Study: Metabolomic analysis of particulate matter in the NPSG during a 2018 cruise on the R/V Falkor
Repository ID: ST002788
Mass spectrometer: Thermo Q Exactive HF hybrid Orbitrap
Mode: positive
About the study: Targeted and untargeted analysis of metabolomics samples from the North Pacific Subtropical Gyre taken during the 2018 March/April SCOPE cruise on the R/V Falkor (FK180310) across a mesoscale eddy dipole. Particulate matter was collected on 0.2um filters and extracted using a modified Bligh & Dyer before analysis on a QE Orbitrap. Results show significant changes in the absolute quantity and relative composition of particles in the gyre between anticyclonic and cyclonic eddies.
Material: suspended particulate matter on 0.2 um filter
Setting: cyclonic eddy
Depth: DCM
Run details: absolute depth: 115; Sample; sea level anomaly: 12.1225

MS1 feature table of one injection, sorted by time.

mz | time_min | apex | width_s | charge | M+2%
188.092 | 6.24 | 5.5e4 | 5 | - | -
97.040 | 6.24 | 5.2e4 | 23 | - | -
87.056 | 6.28 | 6.8e4 | 34 | - | -
200.092 | 6.30 | 6.1e4 | 14 | - | -
221.154 | 6.30 | 5.1e4 | 8 | - | -
126.091 | 6.33 | 6.3e4 | 25 | - | -
124.004 | 6.33 | 5.5e4 | 16 | - | -
176.128 | 6.34 | 2.0e5 | 17 | - | -
96.089 | 6.34 | 7.1e4 | 26 | - | -
315.301 | 6.34 | 6.8e4 | 29 | - | -
209.128 | 6.34 | 5.5e4 | 9 | - | -
143.070 | 6.36 | 7.8e4 | 128 | - | -
354.051 | 6.36 | 7.6e4 | 25 | - | -
185.154 | 6.36 | 6.7e4 | 123 | - | -
420.223 | 6.36 | 5.7e4 | 13 | - | -
343.212 | 6.36 | 5.5e4 | 5 | - | -
317.160 | 6.36 | 5.4e4 | 9 | - | -
182.118 | 6.36 | 4.8e4 | 6 | - | -
240.142 | 6.36 | 4.7e4 | 8 | - | -
225.079 | 6.39 | 8.4e4 | 18 | - | -
318.228 | 6.39 | 5.2e4 | 6 | - | -
149.082 | 6.39 | 4.9e4 | 10 | - | -
116.118 | 6.39 | 4.7e4 | 7 | - | -
319.195 | 6.42 | 6.1e4 | 9 | - | -
127.112 | 6.42 | 5.4e4 | 16 | - | -
243.207 | 6.44 | 5.8e4 | 7 | - | -
112.051 | 6.45 | 2.2e5 | 20 | - | -
140.021 | 6.45 | 6.7e4 | 21 | - | -
230.175 | 6.45 | 5.8e4 | 38 | - | -
84.045 | 6.45 | 5.7e4 | 11 | - | -
186.113 | 6.47 | 2.5e5 | 128 | - | -
244.093 | 6.47 | 7.0e4 | 11 | - | -
278.212 | 6.47 | 6.3e4 | 25 | - | -
221.154 | 6.47 | 5.4e4 | 8 | - | -
128.107 | 6.47 | 4.7e4 | 11 | - | -
366.249 | 6.50 | 5.3e4 | 10 | - | -
355.174 | 6.50 | 5.1e4 | 5 | - | -
214.107 | 6.51 | 7.5e4 | 147 | - | -
385.184 | 6.51 | 6.3e4 | 5 | - | -
406.207 | 6.51 | 5.4e4 | 13 | - | -
73.077 | 6.51 | 5.4e4 | 6 | - | -
322.222 | 6.51 | 5.2e4 | 10 | - | -
73.532 | 6.51 | 5.1e4 | 5 | - | -
158.081 | 6.53 | 2.8e5 | 27 | - | -
144.085 | 6.54 | 8.4e4 | 18 | - | -
113.071 | 6.54 | 6.4e4 | 17 | - | -
147.080 | 6.56 | 6.1e4 | 37 | - | -
105.045 | 6.59 | 6.2e4 | 10 | - | -
112.087 | 6.59 | 5.8e4 | 20 | - | -
71.050 | 6.59 | 5.3e4 | 6 | - | -
319.195 | 6.59 | 4.9e4 | 7 | - | -
190.107 | 6.61 | 2.4e5 | 131 | - | -
388.233 | 6.61 | 5.9e4 | 41 | - | -
209.085 | 6.62 | 1.5e5 | 18 | - | -
228.131 | 6.62 | 6.1e4 | 17 | - | -
232.118 | 6.64 | 7.8e4 | 65 | - | -
216.123 | 6.64 | 6.9e4 | 136 | - | -
200.128 | 6.64 | 6.9e4 | 58 | - | -
190.013 | 6.65 | 1.4e5 | 19 | - | -
108.081 | 6.65 | 8.4e4 | 174 | - | -
198.113 | 6.65 | 8.3e4 | 99 | - | -
240.123 | 6.65 | 7.5e4 | 79 | - | -
154.050 | 6.67 | 8.3e4 | 32 | - | -
289.164 | 6.67 | 6.9e4 | 87 | - | -
167.118 | 6.67 | 6.1e4 | 53 | - | -
175.036 | 6.67 | 5.9e4 | 12 | - | -
325.088 | 6.68 | 3.1e5 | 13 | - | -
213.109 | 6.68 | 3.0e5 | 17 | - | -
328.085 | 6.68 | 2.2e5 | 12 | - | -
278.211 | 6.68 | 6.4e4 | 5 | - | -
140.071 | 6.68 | 6.2e4 | 13 | - | -
222.149 | 6.68 | 5.8e4 | 41 | - | -
73.532 | 6.68 | 5.0e4 | 9 | - | -
63.064 | 6.70 | 1.7e5 | 369 | - | -
156.051 | 6.70 | 9.1e4 | 16 | - | -
110.035 | 6.70 | 9.0e4 | 15 | - | -
85.029 | 6.70 | 4.5e4 | 10 | - | -
135.030 | 6.71 | 2.3e5 | 18 | - | -
256.079 | 6.71 | 1.4e5 | 15 | - | -
216.107 | 6.71 | 1.2e5 | 20 | - | -
153.041 | 6.71 | 1.1e5 | 14 | - | -
138.028 | 6.71 | 9.9e4 | 25 | - | -
196.021 | 6.71 | 8.0e4 | 11 | - | -
119.069 | 6.71 | 6.3e4 | 16 | - | -
259.077 | 6.71 | 5.9e4 | 5 | - | -
164.107 | 6.71 | 4.8e4 | 9 | - | -
175.042 | 6.73 | 1.6e5 | 23 | - | -
133.101 | 6.73 | 1.2e5 | 140 | - | -
215.065 | 6.73 | 1.2e5 | 17 | - | -
169.069 | 6.73 | 7.6e4 | 43 | - | -
167.143 | 6.73 | 7.1e4 | 69 | - | -
96.089 | 6.73 | 5.9e4 | 6 | - | -
88.040 | 6.77 | 7.3e4 | 50 | - | -
227.091 | 6.77 | 6.0e4 | 23 | - | -
281.138 | 6.77 | 5.3e4 | 25 | - | -
243.207 | 6.77 | 5.1e4 | 6 | - | -
126.091 | 6.77 | 5.0e4 | 8 | - | -
358.222 | 6.79 | 6.3e4 | 11 | - | -
159.117 | 6.80 | 6.0e4 | 13 | - | -
174.096 | 6.83 | 1.6e5 | 16 | - | -
149.060 | 6.83 | 5.0e4 | 9 | - | -
184.105 | 6.85 | 6.9e4 | 77 | - | -
116.118 | 6.85 | 5.7e4 | 10 | - | -
165.062 | 6.86 | 9.3e4 | 52 | - | -
318.228 | 6.86 | 5.3e4 | 19 | - | -
87.056 | 6.88 | 5.8e4 | 16 | - | -
127.050 | 6.89 | 1.1e5 | 48 | - | -
188.092 | 6.89 | 6.7e4 | 82 | - | -
97.040 | 6.89 | 6.1e4 | 22 | - | -
127.112 | 6.89 | 5.7e4 | 19 | - | -
170.081 | 6.89 | 4.9e4 | 7 | - | -
71.050 | 6.89 | 4.7e4 | 11 | - | -
168.069 | 6.91 | 2.2e5 | 15 | - | -
172.116 | 6.91 | 1.1e5 | 136 | - | -
147.984 | 6.91 | 8.8e4 | 96 | - | -
344.207 | 6.91 | 7.2e4 | 9 | - | -
152.082 | 6.91 | 6.5e4 | 15 | - | -
244.191 | 6.91 | 6.3e4 | 16 | - | -
155.982 | 6.91 | 6.3e4 | 27 | - | -
113.071 | 6.91 | 6.1e4 | 7 | - | -
130.050 | 6.91 | 5.8e4 | 15 | - | -
124.004 | 6.91 | 5.7e4 | 21 | - | -
111.067 | 6.91 | 5.6e4 | 22 | - | -
182.118 | 6.91 | 5.5e4 | 6 | - | -
394.207 | 6.91 | 5.2e4 | 6 | - | -
84.045 | 6.91 | 5.1e4 | 8 | - | -
73.077 | 6.91 | 4.8e4 | 6 | - | -
168.102 | 6.92 | 1.5e5 | 398 | - | -
206.139 | 6.92 | 1.1e5 | 28 | - | -
362.181 | 6.92 | 5.9e4 | 15 | - | -
126.092 | 6.92 | 5.9e4 | 5 | - | -
452.249 | 6.92 | 5.9e4 | 6 | - | -
96.089 | 6.92 | 4.9e4 | 14 | - | -
369.189 | 6.92 | 4.5e4 | 7 | - | -
182.024 | 6.94 | 4.9e4 | 5 | - | -
72.081 | 6.96 | 2.4e5 | 25 | - | -
105.074 | 6.96 | 5.6e4 | 31 | - | -
143.067 | 6.97 | 5.7e4 | 5 | - | -
137.984 | 6.99 | 9.2e4 | 81 | - | -
169.069 | 6.99 | 8.0e4 | 82 | - | -
259.154 | 6.99 | 5.2e4 | 9 | - | -
158.154 | 7.00 | 1.5e5 | 169 | - | -
116.119 | 7.00 | 5.8e4 | 9 | - | -
140.071 | 7.00 | 5.7e4 | 22 | - | -
101.079 | 7.00 | 4.9e4 | 5 | - | -
140.079 | 7.00 | 4.8e4 | 7 | - | -
90.055 | 7.03 | 7.8e4 | 143 | - | -
258.170 | 7.05 | 6.6e4 | 27 | - | -
331.175 | 7.05 | 6.4e4 | 74 | - | -
325.163 | 7.05 | 6.1e4 | 6 | - | -
237.987 | 7.05 | 4.9e4 | 5 | - | -
225.021 | 7.06 | 8.8e4 | 78 | - | -
228.135 | 7.06 | 6.4e4 | 8 | - | -
230.175 | 7.06 | 6.1e4 | 11 | - | -
313.045 | 7.06 | 5.9e4 | 11 | - | -
219.989 | 7.06 | 5.6e4 | 6 | - | -
123.085 | 7.09 | 1.0e5 | 16 | - | -
338.181 | 7.09 | 5.6e4 | 15 | - | -
127.140 | 7.09 | 5.5e4 | 8 | - | -
197.008 | 7.11 | 1.8e5 | 86 | - | -
125.130 | 7.11 | 8.0e4 | 14 | - | -
112.087 | 7.11 | 7.3e4 | 27 | - | -
102.067 | 7.11 | 5.5e4 | 19 | - | -
152.048 | 7.11 | 5.3e4 | 4 | - | -
140.021 | 7.12 | 8.7e4 | 91 | - | -
313.000 | 7.12 | 7.4e4 | 26 | - | -
151.035 | 7.12 | 6.2e4 | 15 | - | -
84.081 | 7.12 | 6.1e4 | 27 | - | -
147.092 | 7.12 | 6.0e4 | 20 | - | -
329.196 | 7.12 | 5.5e4 | 8 | - | -
221.023 | 7.12 | 5.3e4 | 8 | - | -
367.094 | 7.14 | 2.2e5 | 68 | - | -
309.041 | 7.14 | 1.6e5 | 282 | - | -
198.124 | 7.14 | 1.5e5 | 15 | - | -
381.231 | 7.14 | 6.7e4 | 34 | - | -
141.054 | 7.14 | 6.4e4 | 71 | - | -
300.180 | 7.14 | 6.1e4 | 14 | - | -
274.129 | 7.14 | 5.6e4 | 22 | - | -
143.107 | 7.14 | 5.1e4 | 5 | - | -
153.077 | 7.14 | 5.0e4 | 8 | - | -
362.181 | 7.14 | 4.8e4 | 10 | - | -
183.029 | 7.15 | 1.2e5 | 77 | - | -
126.091 | 7.18 | 6.0e4 | 44 | - | -
160.133 | 7.20 | 1.9e5 | 17 | - | -
140.038 | 7.20 | 1.2e5 | 18 | - | -
89.071 | 7.20 | 1.0e5 | 141 | - | -
182.077 | 7.20 | 9.3e4 | 96 | - | -
173.117 | 7.20 | 5.1e4 | 5 | - | -
165.071 | 7.21 | 2.4e5 | 115 | - | -
139.086 | 7.21 | 6.1e4 | 15 | - | -
244.191 | 7.23 | 7.6e4 | 62 | - | -
402.248 | 7.23 | 6.2e4 | 35 | - | -
73.077 | 7.23 | 5.4e4 | 27 | - | -
283.283 | 7.24 | 6.1e4 | 16 | - | -
111.039 | 7.24 | 5.8e4 | 8 | - | -
152.047 | 7.24 | 5.7e4 | 22 | - | -
142.054 | 7.24 | 5.5e4 | 16 | - | -
265.143 | 7.24 | 4.8e4 | 7 | - | -
166.071 | 7.26 | 8.1e4 | 100 | - | -
244.118 | 7.26 | 6.9e4 | 123 | - | -
327.142 | 7.26 | 6.8e4 | 31 | - | -
243.159 | 7.26 | 6.6e4 | 11 | - | -
173.081 | 7.26 | 6.6e4 | 99 | - | -
126.041 | 7.26 | 6.4e4 | 76 | - | -
357.191 | 7.26 | 5.7e4 | 26 | - | -
227.092 | 7.26 | 5.4e4 | 13 | - | -
344.207 | 7.26 | 5.4e4 | 12 | - | -
362.181 | 7.26 | 5.2e4 | 12 | - | -
221.154 | 7.26 | 4.8e4 | 13 | - | -
157.086 | 7.27 | 2.4e5 | 348 | - | -
211.097 | 7.27 | 1.1e5 | 199 | - | -
260.186 | 7.27 | 6.1e4 | 17 | - | -
200.092 | 7.27 | 5.9e4 | 20 | - | -
147.080 | 7.27 | 5.4e4 | 23 | - | -
391.284 | 7.27 | 5.0e4 | 9 | - | -
113.071 | 7.27 | 5.0e4 | 31 | - | -
84.045 | 7.27 | 4.8e4 | 9 | - | -
149.133 | 7.29 | 8.9e4 | 128 | - | -
172.181 | 7.29 | 5.9e4 | 18 | - | -
115.123 | 7.29 | 4.8e4 | 12 | - | -
259.154 | 7.29 | 4.6e4 | 7 | - | -
109.076 | 7.30 | 1.6e5 | 23 | - | -
83.015 | 7.30 | 5.6e4 | 23 | - | -
178.107 | 7.32 | 2.0e5 | 17 | - | -
97.040 | 7.32 | 6.8e4 | 18 | - | -
434.275 | 7.32 | 6.3e4 | 12 | - | -
247.166 | 7.32 | 6.1e4 | 46 | - | -
137.071 | 7.32 | 5.3e4 | 8 | - | -
71.050 | 7.32 | 5.0e4 | 7 | - | -
149.060 | 7.33 | 5.8e4 | 35 | - | -
235.132 | 7.33 | 5.6e4 | 14 | - | -
169.127 | 7.35 | 6.8e4 | 6 | - | -
143.107 | 7.35 | 5.9e4 | 7 | - | -
140.071 | 7.36 | 5.7e4 | 14 | - | -
325.164 | 7.36 | 5.5e4 | 5 | - | -
226.946 | 7.36 | 4.8e4 | 10 | - | -
230.175 | 7.36 | 4.7e4 | 20 | - | -
194.118 | 7.40 | 3.0e5 | 533 | - | -
126.895 | 7.41 | 1.0e5 | 47 | - | -
281.138 | 7.41 | 5.5e4 | 7 | - | -
165.063 | 7.41 | 5.1e4 | 18 | - | -
284.149 | 7.41 | 4.6e4 | 16 | - | -
181.127 | 7.44 | 1.1e5 | 26 | - | -
169.050 | 7.44 | 8.7e4 | 141 | - | -
232.118 | 7.44 | 6.4e4 | 20 | - | -
257.102 | 7.44 | 6.3e4 | 30 | - | -
310.186 | 7.44 | 5.5e4 | 17 | - | -
117.102 | 7.44 | 5.0e4 | 9 | - | -
176.128 | 7.46 | 2.9e5 | 16 | - | -
229.978 | 7.46 | 1.6e5 | 30 | - | -
192.123 | 7.46 | 6.4e4 | 9 | - | -
124.038 | 7.46 | 6.1e4 | 57 | - | -
288.862 | 7.46 | 5.9e4 | 37 | - | -
186.954 | 7.47 | 2.3e5 | 30 | - | -
184.956 | 7.47 | 2.2e5 | 34 | - | -
124.897 | 7.47 | 1.0e5 | 48 | - | -
281.909 | 7.47 | 9.4e4 | 33 | - | -
366.051 | 7.47 | 8.5e4 | 15 | - | -
191.107 | 7.47 | 8.2e4 | 143 | - | -
251.164 | 7.47 | 6.8e4 | 81 | - | -
96.045 | 7.47 | 5.3e4 | 32 | - | -
159.117 | 7.47 | 5.3e4 | 54 | - | -
256.154 | 7.47 | 5.0e4 | 5 | - | -
96.089 | 7.47 | 4.7e4 | 4 | - | -
202.967 | 7.49 | 8.4e4 | 30 | - | -
176.092 | 7.49 | 5.8e4 | 14 | - | -
313.996 | 7.49 | 5.7e4 | 11 | - | -
76.103 | 7.50 | 1.1e5 | 15 | - | -
107.050 | 7.50 | 6.2e4 | 11 | - | -
283.283 | 7.50 | 5.4e4 | 10 | - | -
161.133 | 7.50 | 5.0e4 | 19 | - | -
84.081 | 7.50 | 4.9e4 | 13 | - | -
336.326 | 7.50 | 4.6e4 | 9 | - | -
271.190 | 7.52 | 6.6e4 | 26 | - | -
343.175 | 7.52 | 4.6e4 | 5 | - | -
241.960 | 7.53 | 2.0e5 | 33 | - | -
283.907 | 7.53 | 1.8e5 | 28 | - | -
213.112 | 7.53 | 1.7e5 | 79 | - | -
202.931 | 7.53 | 7.6e4 | 29 | - | -
222.149 | 7.53 | 6.5e4 | 36 | - | -
278.211 | 7.53 | 6.0e4 | 24 | - | -
184.105 | 7.53 | 5.8e4 | 36 | - | -
119.069 | 7.53 | 5.8e4 | 13 | - | -
434.275 | 7.53 | 5.2e4 | 8 | - | -
243.958 | 7.55 | 1.9e5 | 36 | - | -
285.904 | 7.55 | 1.0e5 | 26 | - | -
204.964 | 7.55 | 9.8e4 | 30 | - | -
169.097 | 7.55 | 7.3e4 | 15 | - | -
147.080 | 7.55 | 5.9e4 | 32 | - | -
274.129 | 7.55 | 5.7e4 | 11 | - | -
362.181 | 7.55 | 4.9e4 | 8 | - | -
245.991 | 7.55 | 4.9e4 | 7 | - | -
124.112 | 7.55 | 4.7e4 | 21 | - | -
167.118 | 7.55 | 4.6e4 | 4 | - | -
397.757 | 7.56 | 5.8e4 | 7 | - | -
404.228 | 7.56 | 5.3e4 | 22 | - | -
200.933 | 7.59 | 9.4e4 | 35 | - | -
274.201 | 7.59 | 4.5e4 | 8 | - | -
187.108 | 7.61 | 7.1e4 | 16 | - | -
84.012 | 7.61 | 6.3e4 | 54 | - | -
448.254 | 7.61 | 5.6e4 | 18 | - | -
173.117 | 7.61 | 5.0e4 | 18 | - | -
281.175 | 7.61 | 4.9e4 | 14 | - | -
227.092 | 7.62 | 5.8e4 | 31 | - | -
142.054 | 7.67 | 5.7e4 | 27 | - | -
73.077 | 7.68 | 5.8e4 | 41 | - | -
253.105 | 7.68 | 4.9e4 | 15 | - | -
220.118 | 7.70 | 8.4e4 | 98 | - | -
96.089 | 7.70 | 5.0e4 | 10 | - | -
87.056 | 7.71 | 6.1e4 | 53 | - | -
313.000 | 7.71 | 5.7e4 | 23 | - | -
128.954 | 7.71 | 5.4e4 | 12 | - | -
311.147 | 7.71 | 5.1e4 | 8 | - | -
357.191 | 7.71 | 5.1e4 | 5 | - | -
116.002 | 7.71 | 4.8e4 | 12 | - | -
325.164 | 7.71 | 4.5e4 | 7 | - | -
146.081 | 7.73 | 2.3e5 | 62 | - | -
100.025 | 7.73 | 1.5e5 | 85 | - | -
199.042 | 7.73 | 7.3e4 | 74 | - | -
88.040 | 7.73 | 6.8e4 | 86 | - | -
152.082 | 7.73 | 6.7e4 | 89 | - | -
243.159 | 7.73 | 6.1e4 | 40 | - | -
147.092 | 7.73 | 5.7e4 | 11 | - | -
329.196 | 7.73 | 5.7e4 | 23 | - | -
285.030 | 7.73 | 5.4e4 | 24 | - | -
138.028 | 7.73 | 5.4e4 | 26 | - | -
221.154 | 7.73 | 5.3e4 | 21 | - | -
319.195 | 7.73 | 5.2e4 | 8 | - | -
258.170 | 7.73 | 5.2e4 | 19 | - | -
268.155 | 7.73 | 5.2e4 | 4 | - | -
200.128 | 7.73 | 5.0e4 | 39 | - | -
152.047 | 7.73 | 4.9e4 | 14 | - | -
151.035 | 7.73 | 4.8e4 | 26 | - | -
343.174 | 7.73 | 4.8e4 | 6 | - | -
112.087 | 7.73 | 4.8e4 | 10 | - | -
284.149 | 7.73 | 4.5e4 | 10 | - | -
152.074 | 7.74 | 1.3e5 | 15 | - | -
165.064 | 7.74 | 6.4e4 | 25 | - | -
240.123 | 7.74 | 6.1e4 | 26 | - | -
289.165 | 7.74 | 6.0e4 | 22 | - | -
155.982 | 7.74 | 5.9e4 | 17 | - | -
434.239 | 7.74 | 5.5e4 | 35 | - | -
107.050 | 7.74 | 5.4e4 | 8 | - | -
348.238 | 7.74 | 5.3e4 | 8 | - | -
105.074 | 7.74 | 4.7e4 | 6 | - | -
172.133 | 7.79 | 1.0e5 | 35 | - | -
182.024 | 7.79 | 6.0e4 | 49 | - | -
83.015 | 7.79 | 4.5e4 | 5 | - | -
243.207 | 7.79 | 4.3e4 | 6 | - | -
172.181 | 7.81 | 7.1e4 | 68 | - | -
391.284 | 7.81 | 5.5e4 | 31 | - | -
153.066 | 7.81 | 5.3e4 | 12 | - | -
113.071 | 7.81 | 4.6e4 | 34 | - | -
161.063 | 7.82 | 3.1e5 | 17 | - | -
165.051 | 7.82 | 1.1e5 | 101 | - | -
182.094 | 7.82 | 9.0e4 | 13 | - | -
130.050 | 7.82 | 6.6e4 | 46 | - | -
198.113 | 7.82 | 5.1e4 | 26 | - | -
139.086 | 7.84 | 5.3e4 | 37 | - | -
143.011 | 7.84 | 5.1e4 | 7 | - | -
271.190 | 7.84 | 4.9e4 | 15 | - | -
190.144 | 7.85 | 7.3e4 | 33 | - | -
133.101 | 7.85 | 5.5e4 | 5 | - | -
325.164 | 7.85 | 5.2e4 | 6 | - | -
230.175 | 7.85 | 4.7e4 | 6 | - | -
157.029 | 7.85 | 4.6e4 | 10 | - | -
105.045 | 7.87 | 4.5e4 | 12 | - | -
237.112 | 7.88 | 5.7e4 | 56 | - | -
140.071 | 7.88 | 5.4e4 | 22 | - | -
154.050 | 7.88 | 5.0e4 | 10 | - | -
102.067 | 7.88 | 4.8e4 | 34 | - | -
114.055 | 7.88 | 4.6e4 | 12 | - | -
111.039 | 7.90 | 6.6e4 | 35 | - | -
117.102 | 7.90 | 4.9e4 | 17 | - | -
138.066 | 7.90 | 4.8e4 | 11 | - | -
180.999 | 7.90 | 4.0e4 | 5 | - | -
223.977 | 7.91 | 2.3e5 | 383 | - | -
176.092 | 7.91 | 7.5e4 | 25 | - | -
290.269 | 7.91 | 5.1e4 | 23 | - | -
313.143 | 7.91 | 5.0e4 | 21 | - | -
283.283 | 7.93 | 7.4e4 | 24 | - | -
214.975 | 7.93 | 7.0e4 | 15 | - | -
232.118 | 7.93 | 6.2e4 | 24 | - | -
273.170 | 7.93 | 6.0e4 | 14 | - | -
404.228 | 7.93 | 5.5e4 | 7 | - | -
96.045 | 7.93 | 5.5e4 | 29 | - | -
299.185 | 7.93 | 5.4e4 | 10 | - | -
264.181 | 7.93 | 5.4e4 | 35 | - | -
129.102 | 7.94 | 2.8e5 | 208 | - | -
167.143 | 7.94 | 5.5e4 | 51 | - | -
330.191 | 7.94 | 4.6e4 | 7 | - | -
198.997 | 7.96 | 9.5e4 | 39 | - | -
240.023 | 7.96 | 7.7e4 | 39 | - | -
251.985 | 7.96 | 7.0e4 | 60 | - | -
112.040 | 7.96 | 6.4e4 | 46 | - | -
344.207 | 7.96 | 6.1e4 | 6 | - | -
113.096 | 7.96 | 6.1e4 | 7 | - | -
115.123 | 7.96 | 5.5e4 | 13 | - | -
107.050 | 7.96 | 5.0e4 | 15 | - | -
237.959 | 7.97 | 1.2e5 | 39 | - | -
